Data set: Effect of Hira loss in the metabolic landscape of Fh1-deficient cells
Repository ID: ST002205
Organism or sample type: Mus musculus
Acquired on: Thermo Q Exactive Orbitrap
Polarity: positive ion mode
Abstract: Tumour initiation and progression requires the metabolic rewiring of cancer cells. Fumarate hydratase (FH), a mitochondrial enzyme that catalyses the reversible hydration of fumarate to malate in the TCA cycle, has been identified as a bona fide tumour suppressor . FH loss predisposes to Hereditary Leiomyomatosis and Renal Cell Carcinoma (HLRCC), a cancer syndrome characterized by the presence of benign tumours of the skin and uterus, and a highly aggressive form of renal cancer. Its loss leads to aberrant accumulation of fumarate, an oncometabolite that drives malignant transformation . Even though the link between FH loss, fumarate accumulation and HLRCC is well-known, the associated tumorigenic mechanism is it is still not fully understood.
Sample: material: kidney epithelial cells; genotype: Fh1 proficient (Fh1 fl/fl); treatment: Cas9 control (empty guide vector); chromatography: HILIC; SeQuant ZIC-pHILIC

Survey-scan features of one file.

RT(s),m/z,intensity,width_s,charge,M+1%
348,266.076,3.4e5,16,-,-
348,156.138,2.8e5,14,-,-
349,428.275,5.4e5,15,-,-
349,98.984,4.0e5,19,-,-
349,145.097,2.4e5,6,-,-
349,414.259,2.4e5,12,-,-
350,612.181,3.4e5,24,-,-
350,246.098,2.5e5,14,-,-
351,224.185,3.7e5,19,-,-
351,258.110,3.4e5,17,-,-
351,235.154,3.4e5,6,-,-
351,285.180,2.8e5,8,-,-
351,308.196,2.4e5,13,-,-
352,248.170,2.7e5,7,-,-
352,126.103,2.6e5,29,-,-
355,79.021,2.3e6,10,-,-
356,288.203,3.9e5,49,-,-
357,329.154,8.6e5,37,-,-
357,125.090,5.6e5,34,-,-
358,282.119,2.2e6,19,1,17
358,116.063,1.9e6,16,-,-
358,116.078,1.7e6,6,-,-
358,116.061,1.0e6,7,-,-
359,309.147,8.6e5,35,1,12
362,116.056,6.8e5,12,-,-
363,446.065,7.3e5,24,-,-
363,232.137,5.4e5,9,-,-
363,354.202,4.8e5,24,-,-
364,98.983,2.3e5,16,-,-
365,498.280,2.9e6,27,-,-
365,444.068,1.7e6,31,-,-
366,355.186,8.6e5,29,-,-
367,156.102,1.1e6,22,-,-
367,82.053,7.5e5,92,-,-
367,562.409,5.7e5,8,-,-
367,219.019,5.2e5,26,-,-
367,386.180,3.9e5,26,-,-
368,499.284,8.3e5,27,-,-
368,116.085,7.3e5,7,-,-
368,136.021,7.1e5,38,-,-
368,203.139,3.7e5,8,-,-
370,116.038,8.3e5,16,-,-
370,102.091,4.0e5,6,-,-
370,445.071,3.9e5,6,-,-
370,119.078,3.8e5,14,-,-
371,442.071,2.0e6,30,-,-
371,117.077,9.6e5,20,-,-
371,225.134,5.6e5,51,-,-
371,116.090,4.6e5,16,-,-
372,330.155,2.5e5,17,-,-
374,79.021,2.4e6,16,-,-
374,443.074,3.2e5,9,-,-
374,221.138,2.8e5,33,-,-
375,344.227,3.0e5,10,-,-
375,101.060,2.8e5,9,-,-
377,506.347,2.3e5,26,-,-
377,759.221,2.3e5,9,-,-
378,160.133,2.0e6,18,1,9
379,212.117,2.4e5,11,-,-
379,130.159,2.2e5,34,-,-
380,117.068,1.0e6,8,-,-
381,79.021,2.9e6,9,-,-
381,231.124,5.5e5,46,-,-
381,74.060,5.0e5,44,-,-
381,230.140,4.0e5,55,-,-
381,100.076,3.9e5,22,-,-
381,165.102,2.7e5,31,-,-
381,200.173,2.4e5,28,-,-
381,149.117,2.3e5,15,-,-
382,151.123,3.7e5,44,-,-
382,96.064,2.9e5,23,-,-
384,98.983,4.0e5,8,-,-
384,136.087,3.4e5,28,-,-
385,88.076,1.9e6,45,-,-
385,148.097,2.6e5,21,-,-
386,157.170,5.6e5,35,-,-
386,177.055,3.1e5,26,-,-
386,89.071,2.6e5,34,-,-
386,188.092,2.5e5,28,-,-
386,284.099,2.3e5,13,-,-
386,151.087,2.2e5,16,-,-
387,118.086,2.5e6,43,1,6
387,207.124,1.1e6,178,1,14
387,190.107,8.1e5,70,-,-
387,126.055,4.2e5,85,-,-
387,346.031,3.9e5,38,-,-
387,286.201,3.6e5,55,-,-
387,99.055,3.0e5,52,-,-
387,156.138,2.8e5,38,-,-
387,374.062,2.2e5,22,-,-
388,279.159,5.5e5,43,-,-
388,139.050,5.2e5,45,-,-
388,203.103,5.2e5,34,-,-
388,391.284,4.2e5,36,1,31
388,109.076,2.9e5,35,-,-
388,127.086,2.7e5,28,-,-
388,258.153,2.6e5,30,-,-
388,158.118,2.2e5,18,-,-
390,134.081,2.7e6,19,-,-
390,285.180,3.0e5,25,-,-
390,372.065,2.7e5,28,-,-
390,229.154,2.6e5,23,-,-
391,186.222,5.8e5,33,-,-
391,244.128,4.7e5,30,-,-
391,138.066,3.9e5,41,-,-
392,86.060,4.9e5,50,-,-
392,305.251,4.8e5,42,-,-
392,414.259,4.6e5,25,-,-
392,332.005,4.5e5,49,-,-
392,168.113,3.9e5,40,-,-
392,486.280,3.1e5,21,-,-
392,112.076,2.7e5,35,-,-
392,388.196,2.3e5,33,-,-
393,428.275,4.5e5,35,1,36
393,405.199,4.2e5,30,-,-
393,190.097,3.6e5,40,-,-
393,370.233,3.3e5,35,-,-
393,385.196,2.3e5,30,-,-
394,142.086,5.5e5,62,-,-
394,344.034,4.0e5,40,-,-
394,140.011,3.9e5,31,-,-
394,271.165,3.1e5,20,-,-
394,150.058,2.9e5,30,-,-
395,123.055,2.4e6,37,-,-
395,102.128,1.0e6,87,-,-
395,167.101,6.8e5,92,-,-
395,141.113,4.7e5,45,-,-
395,98.984,4.3e5,30,-,-
395,232.117,4.0e5,43,-,-
395,218.102,3.1e5,24,-,-
395,284.196,2.8e5,16,-,-
397,212.117,5.6e5,16,-,-
397,227.139,2.3e5,27,-,-
398,298.096,2.3e5,11,-,-
399,294.133,2.4e5,24,-,-
399,578.273,2.3e5,38,-,-
400,79.021,2.2e6,16,-,-
400,315.158,1.8e6,31,-,-
400,323.174,9.0e5,27,1,12
400,270.148,8.5e5,29,-,-
400,136.062,2.6e5,20,-,-
400,250.988,2.5e5,7,-,-
401,90.091,1.9e6,6,-,-
401,381.179,4.5e5,24,-,-
402,212.117,6.9e5,16,-,-
403,129.066,5.0e5,46,-,-
403,98.984,4.7e5,17,-,-
403,144.085,4.1e5,45,-,-
403,332.185,4.1e5,46,-,-
403,244.118,3.6e5,34,-,-
403,180.102,3.3e5,30,-,-
403,126.074,3.1e5,7,-,-
403,174.992,3.0e5,6,-,-
405,189.123,6.5e5,26,-,-
405,261.159,3.6e5,26,-,-
405,126.103,3.0e5,16,-,-
405,316.161,2.6e5,14,-,-
405,228.195,2.3e5,35,-,-
406,128.070,2.7e6,20,-,-
406,79.021,2.6e6,27,-,-
406,382.200,1.2e6,34,1,20
406,446.167,5.3e5,30,-,-
406,111.055,4.4e5,51,-,-
407,90.091,2.1e6,50,-,-
407,339.158,6.4e5,15,-,-
407,168.069,5.9e5,43,-,-
407,100.112,3.6e5,16,-,-
407,760.582,3.6e5,27,-,-
407,148.042,3.5e5,8,-,-
407,198.124,3.1e5,31,-,-
408,146.165,9.4e5,32,-,-
408,656.251,9.1e5,20,-,-
408,425.177,7.5e5,17,-,-
408,212.117,5.3e5,29,-,-
408,447.160,3.2e5,16,-,-
408,246.133,3.2e5,38,-,-
409,401.247,6.6e5,60,-,-
409,212.067,3.4e5,17,-,-
409,162.104,2.9e5,13,-,-
410,212.111,6.3e5,14,-,-
410,169.097,2.9e5,49,-,-
412,182.072,9.3e5,10,-,-
412,148.042,5.2e5,13,-,-
412,336.180,4.0e5,44,-,-
412,400.144,3.6e5,14,-,-
412,105.074,3.0e5,31,-,-
412,223.096,2.3e5,7,-,-
413,213.094,2.1e6,49,-,-
413,88.076,1.3e6,8,-,-
413,212.078,6.7e5,39,-,-
413,564.290,5.6e5,23,1,48
413,196.080,3.8e5,39,-,-
413,420.212,3.7e5,13,-,-
413,182.069,3.1e5,15,-,-
413,299.160,2.6e5,9,-,-
414,215.094,1.7e6,40,-,-
414,275.103,5.9e5,20,-,-
414,184.088,5.4e5,21,-,-
414,248.124,4.0e5,32,-,-
414,421.199,3.4e5,8,-,-
414,394.188,3.4e5,25,-,-
415,223.107,2.3e6,29,1,18
415,212.081,1.3e6,44,-,-
415,339.620,7.1e5,13,-,-
415,195.088,6.3e5,66,-,-
415,422.183,5.0e5,43,-,-
415,386.146,4.3e5,12,-,-
415,461.138,3.5e5,5,-,-
416,394.172,8.4e5,22,-,-
416,288.143,5.3e5,57,-,-
416,396.168,5.2e5,23,-,-
416,336.147,3.9e5,31,-,-
416,422.125,2.9e5,10,-,-
416,395.163,2.6e5,8,-,-
416,550.193,2.6e5,8,-,-
416,550.708,2.4e5,5,-,-
416,170.117,2.4e5,7,-,-
417,212.108,1.3e6,40,-,-
417,203.052,5.4e5,17,-,-
417,98.984,4.0e5,14,-,-
418,400.243,2.9e6,71,-,-
418,180.086,1.3e6,18,-,-
418,212.075,5.4e5,33,-,-
418,369.212,4.9e5,30,-,-
418,145.049,4.8e5,14,-,-
418,193.133,4.2e5,45,-,-
418,163.109,4.0e5,14,-,-
418,363.154,3.7e5,10,-,-
418,217.107,3.7e5,59,-,-
418,505.220,3.5e5,30,-,-
418,438.178,3.5e5,21,-,-
418,198.097,2.9e5,21,-,-
418,249.184,2.5e5,29,-,-
418,210.113,2.4e5,8,-,-
418,243.148,2.4e5,10,-,-
418,151.087,2.3e5,15,-,-
420,383.217,2.7e6,63,-,-
420,118.065,1.1e6,25,-,-
420,365.206,9.8e5,61,-,-
420,228.123,8.3e5,57,-,-
420,276.195,6.4e5,52,-,-
420,158.081,5.7e5,52,-,-
420,206.081,5.0e5,25,-,-
420,226.107,4.9e5,23,-,-
420,204.087,4.6e5,21,-,-
420,353.206,4.1e5,55,-,-
420,125.107,3.1e5,20,-,-
420,240.142,2.8e5,6,-,-
420,127.039,2.8e5,9,-,-
420,289.139,2.7e5,52,-,-
420,421.232,2.7e5,7,-,-
420,107.048,2.7e5,9,-,-
420,156.102,2.7e5,7,-,-
420,300.201,2.6e5,10,-,-
420,205.109,2.5e5,12,-,-
420,318.154,2.5e5,21,-,-
420,148.097,2.4e5,24,-,-
420,178.086,2.4e5,12,-,-
420,786.598,2.3e5,9,-,-
421,250.051,2.5e6,27,-,-
421,162.119,6.3e5,17,-,-
421,280.121,4.0e5,27,-,-
421,164.070,3.8e5,20,-,-
421,137.060,3.2e5,16,-,-
422,182.073,1.2e6,15,-,-
422,162.105,6.6e5,15,-,-
422,150.058,3.7e5,22,-,-
422,198.113,3.1e5,51,-,-
422,213.112,3.0e5,25,-,-
422,188.070,2.5e5,8,-,-
422,154.086,2.3e5,13,-,-
423,327.158,1.9e6,5,-,-
423,182.088,9.8e5,21,-,-
423,313.175,7.9e5,65,1,14
423,212.111,6.8e5,28,-,-
423,98.984,4.1e5,16,-,-
423,161.092,3.2e5,32,-,-
424,158.154,8.2e5,20,-,-
424,121.065,6.6e5,23,-,-
424,302.070,3.6e5,18,-,-
424,220.182,2.5e5,9,-,-
425,149.023,6.4e5,68,-,-
425,437.132,2.9e5,7,-,-
425,85.028,2.5e5,6,-,-
427,182.073,9.9e5,22,-,-
427,182.074,9.5e5,12,-,-
428,160.133,1.8e6,22,-,-
428,183.078,9.5e5,28,-,-
428,384.221,6.0e5,57,-,-
428,170.081,2.9e5,14,-,-
428,216.094,2.7e5,10,-,-
429,239.139,1.9e6,63,-,-
429,88.076,1.1e6,13,-,-
429,193.095,6.9e5,27,-,-
429,141.066,4.4e5,14,-,-
429,212.072,3.1e5,21,-,-
430,91.054,4.3e5,19,-,-
430,98.984,3.9e5,9,-,-
430,331.201,2.7e5,13,-,-
430,204.063,2.6e5,20,-,-
431,226.045,6.1e5,22,-,-
432,178.122,6.3e5,23,-,-
432,172.097,3.7e5,97,-,-
435,79.021,2.1e6,6,-,-
435,79.228,3.6e5,10,-,-
436,79.006,3.3e5,10,-,-
438,104.070,2.1e6,15,-,-
439,79.021,1.8e6,16,-,-
439,120.081,3.8e5,78,-,-
440,166.086,8.2e5,96,-,-
443,144.102,1.0e6,20,1,12
445,131.047,4.4e5,10,-,-
447,78.785,2.3e5,5,-,-
449,153.066,2.4e5,34,-,-
450,712.066,1.3e6,27,-,-
451,445.053,3.7e5,17,-,-
452,660.062,8.7e5,34,-,-
452,389.056,5.0e5,22,-,-
453,444.056,2.7e6,30,-,-
453,501.053,2.4e6,34,1,6
453,78.785,2.5e5,13,-,-
454,707.074,1.7e6,34,-,-
454,554.056,1.1e6,19,-,-
454,285.046,1.0e6,27,-,-
454,603.064,5.4e5,29,-,-
454,556.052,5.1e5,23,-,-
454,199.108,4.6e5,28,-,-
456,505.047,3.9e5,23,-,-
456,418.552,2.8e5,15,-,-
457,605.061,1.1e6,30,1,31
458,553.058,1.0e6,15,-,-
458,177.043,7.2e5,28,-,-
458,179.040,7.2e5,23,-,-
458,609.055,5.8e5,26,-,-
458,664.056,3.3e5,23,-,-
458,611.052,2.6e5,16,-,-
458,344.042,2.4e5,12,-,-
459,340.047,2.6e6,29,-,-
459,448.050,1.9e6,30,-,-
459,336.052,1.6e6,28,-,-
459,714.063,1.6e6,24,-,-
459,552.059,1.4e6,21,-,-
459,721.053,1.2e6,30,1,4
459,342.044,1.1e6,27,-,-
459,391.053,1.1e6,31,-,-
459,130.050,8.1e5,23,-,-
459,450.047,8.0e5,30,-,-
459,79.228,7.7e5,26,-,-
459,551.061,7.4e5,21,-,-
459,283.049,6.5e5,28,-,-
459,135.066,6.2e5,19,-,-
459,79.007,6.0e5,24,-,-
459,79.450,5.7e5,27,-,-
459,555.055,5.4e5,20,-,-
459,656.068,4.6e5,27,-,-
459,447.051,3.7e5,15,-,-
459,419.551,3.2e5,13,-,-
459,79.672,3.1e5,17,-,-
459,181.037,3.1e5,26,-,-
459,339.047,2.2e5,22,-,-
460,497.059,2.5e6,32,-,-
460,503.050,1.3e6,29,-,-
460,393.050,1.1e6,28,-,-
460,442.059,1.1e6,29,-,-
460,131.047,9.7e5,15,-,-
460,495.062,9.1e5,31,-,-
460,658.065,8.2e5,29,-,-
460,287.043,7.0e5,26,-,-
460,147.065,6.4e5,15,-,-
460,662.059,5.9e5,30,-,-
460,154.050,5.8e5,30,-,-
460,550.061,5.7e5,21,-,-
460,395.047,5.1e5,34,-,-
460,289.040,2.6e5,27,-,-
460,397.044,2.3e5,15,-,-
461,710.069,7.0e5,29,-,-
461,165.076,6.8e5,17,-,-
461,220.118,4.7e5,20,-,-
461,200.112,3.9e5,14,-,-
462,304.086,2.0e6,19,-,-
462,141.066,1.2e6,46,-,-
462,287.059,1.0e6,7,-,-
462,129.054,8.8e5,15,-,-
462,303.090,4.0e5,20,-,-
462,127.050,3.0e5,35,-,-
462,111.044,2.9e5,15,-,-
462,286.063,2.3e5,14,-,-
464,373.150,8.9e5,7,1,18
464,390.177,8.8e5,7,-,-
464,144.065,5.9e5,50,-,-
464,309.041,4.9e5,6,-,-
464,156.102,3.0e5,24,-,-
465,384.221,4.2e5,38,-,-
465,339.621,4.2e5,9,-,-
465,212.060,2.8e5,8,-,-
465,758.219,2.5e5,50,-,-
466,257.149,1.8e6,61,-,-
466,395.132,6.3e5,8,-,-
466,158.081,6.0e5,38,-,-
466,139.050,6.0e5,25,-,-
